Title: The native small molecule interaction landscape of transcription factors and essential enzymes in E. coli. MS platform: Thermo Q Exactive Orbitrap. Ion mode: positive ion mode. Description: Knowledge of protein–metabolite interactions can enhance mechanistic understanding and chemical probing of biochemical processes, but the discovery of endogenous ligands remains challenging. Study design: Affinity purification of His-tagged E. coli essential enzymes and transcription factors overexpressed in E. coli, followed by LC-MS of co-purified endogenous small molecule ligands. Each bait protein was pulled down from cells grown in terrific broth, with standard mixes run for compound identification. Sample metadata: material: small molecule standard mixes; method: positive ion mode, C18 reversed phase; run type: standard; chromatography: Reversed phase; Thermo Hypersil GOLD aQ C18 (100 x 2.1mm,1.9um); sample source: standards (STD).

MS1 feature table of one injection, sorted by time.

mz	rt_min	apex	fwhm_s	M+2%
493.461	6.95	5.9e4	11	-
369.228	6.95	5.8e4	4	-
425.324	6.95	5.6e4	34	-
638.466	6.95	5.0e4	25	-
323.292	6.95	4.0e4	7	-
295.263	6.95	4.0e4	14	-
433.352	6.97	1.6e5	43	-
657.603	6.97	1.5e5	34	-
329.242	6.97	1.4e5	6	-
671.619	6.97	1.3e5	36	-
417.211	6.97	1.0e5	6	-
489.428	6.97	9.8e4	12	-
407.185	6.97	9.4e4	8	-
905.889	6.97	8.6e4	5	-
243.232	6.97	8.6e4	6	-
505.423	6.97	7.0e4	31	-
563.465	6.97	6.1e4	4	-
519.477	6.97	6.1e4	12	-
511.472	6.97	4.8e4	10	-
397.252	6.99	2.8e5	5	-
427.360	6.99	1.8e5	51	-
411.267	6.99	1.5e5	8	-
401.326	6.99	1.0e5	45	-
655.623	6.99	7.0e4	31	-
563.503	6.99	6.4e4	15	-
457.370	6.99	6.1e4	47	-
424.330	6.99	5.7e4	48	-
603.496	6.99	5.6e4	6	-
437.435	7.00	2.6e5	10	-
525.488	7.00	1.5e5	14	-
551.502	7.00	1.1e5	23	-
577.481	7.00	6.2e4	24	-
365.340	7.00	5.0e4	26	-
659.287	7.00	4.8e4	30	-
728.603	7.00	4.8e4	7	-
321.315	7.02	1.7e5	6	-
383.294	7.02	9.8e4	9	-
494.350	7.02	8.8e4	4	-
591.496	7.02	8.6e4	18	-
237.960	7.02	4.8e4	14	-
397.311	7.04	1.6e5	10	-
806.507	7.04	1.4e5	5	-
623.387	7.04	9.3e4	5	-
467.372	7.04	7.3e4	26	-
512.503	7.04	4.1e4	14	-
369.336	7.05	1.9e5	7	-
626.215	7.05	1.4e5	5	-
497.148	7.05	1.1e5	7	-
627.216	7.05	9.6e4	4	-
167.070	7.05	5.5e4	25	-
281.051	7.05	4.8e4	13	-
642.305	7.05	3.8e4	6	-
507.477	7.07	7.6e4	14	-
269.283	7.07	6.7e4	11	-
346.322	7.07	5.7e4	39	-
580.590	7.07	4.5e4	9	-
533.454	7.09	1.8e5	11	-
395.334	7.09	9.3e4	80	-
374.362	7.09	8.9e4	17	-
475.451	7.09	7.6e4	15	-
441.393	7.09	7.4e4	8	-
539.504	7.09	7.4e4	9	-
457.314	7.09	6.2e4	28	-
533.492	7.09	5.9e4	23	-
415.341	7.09	5.8e4	59	-
535.345	7.10	1.1e5	8	-
449.360	7.10	1.1e5	10	-
577.518	7.10	7.1e4	28	-
256.300	7.10	5.2e4	34	-
537.492	7.10	5.0e4	9	-
787.598	7.12	1.7e5	6	-
508.335	7.12	1.6e5	6	-
555.306	7.12	1.5e5	5	-
577.217	7.12	1.4e5	7	-
309.105	7.12	1.3e5	6	-
550.381	7.12	8.4e4	7	-
185.153	7.12	4.6e4	12	-
225.111	7.12	4.5e4	5	-
271.263	7.14	2.7e5	20	-
647.422	7.14	2.6e5	6	-
460.363	7.14	2.5e5	5	-
575.465	7.14	4.2e4	5	-
161.096	7.14	3.8e4	8	-
581.569	7.16	2.9e5	9	-
716.530	7.16	1.3e5	5	-
721.483	7.16	1.0e5	5	-
273.259	7.16	9.6e4	26	-
782.645	7.16	4.8e4	13	-
551.516	7.17	1.9e5	9	-
366.372	7.17	1.0e5	5	-
367.338	7.17	9.7e4	55	-
442.301	7.17	6.5e4	20	-
223.206	7.17	4.8e4	17	-
251.164	7.17	4.0e4	14	-
573.497	7.19	5.5e4	9	-
351.305	7.21	2.4e5	8	-
293.245	7.21	1.3e5	13	-
565.522	7.21	9.0e4	26	-
299.305	7.21	9.0e4	40	-
267.232	7.21	4.9e4	8	-
